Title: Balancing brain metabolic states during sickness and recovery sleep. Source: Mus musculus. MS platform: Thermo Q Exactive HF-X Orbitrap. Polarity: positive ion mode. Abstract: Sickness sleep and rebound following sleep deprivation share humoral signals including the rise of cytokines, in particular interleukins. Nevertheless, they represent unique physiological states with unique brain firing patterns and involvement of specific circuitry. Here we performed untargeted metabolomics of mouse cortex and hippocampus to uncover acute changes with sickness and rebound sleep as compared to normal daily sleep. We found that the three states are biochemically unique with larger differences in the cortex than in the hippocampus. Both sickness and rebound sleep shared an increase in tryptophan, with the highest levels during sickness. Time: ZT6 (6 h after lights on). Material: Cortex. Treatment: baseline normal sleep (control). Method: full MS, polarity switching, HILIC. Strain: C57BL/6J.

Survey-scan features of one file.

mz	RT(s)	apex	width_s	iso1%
256.9081	515	2.1e6	7	-
86.0963	515	1.3e6	10	-
126.0165	515	7.9e5	13	-
71.0726	515	4.2e5	9	-
361.0867	516	4.4e6	11	-
515.2123	516	3.2e6	7	-
261.6043	516	3.1e6	7	-
259.3197	516	2.3e6	7	-
174.0872	516	1.5e6	11	-
280.0919	516	6.5e5	12	-
635.5908	516	6.3e5	10	-
753.0902	516	6.3e5	12	-
140.0105	516	5.2e5	8	-
336.0868	517	5.2e6	9	-
258.0903	517	2.7e6	7	-
389.1788	519	5.0e6	7	-
215.0694	520	2.1e6	4	-
230.0954	521	4.8e6	9	-
115.0501	521	3.1e6	12	-
426.0469	521	2.8e6	4	-
94.0620	523	2.2e6	8	-
348.1224	523	7.9e5	11	-
131.6349	524	2.0e6	11	-
87.0787	525	2.9e6	13	-
91.0582	525	1.7e6	12	-
65.7854	525	1.1e6	6	-
72.0550	525	1.0e6	12	-
348.0172	525	1.0e6	10	-
238.9751	525	9.0e5	12	-
479.1389	526	3.8e6	8	-
264.1428	526	2.0e6	8	-
343.1640	527	4.2e6	13	-
72.0553	527	2.1e6	12	-
87.0168	527	1.5e6	11	-
325.1535	527	1.2e6	10	-
132.5189	528	5.2e6	13	-
131.6364	528	5.0e6	13	-
349.0666	528	3.4e6	11	-
87.0160	529	2.0e6	12	-
370.0514	530	1.7e6	12	-
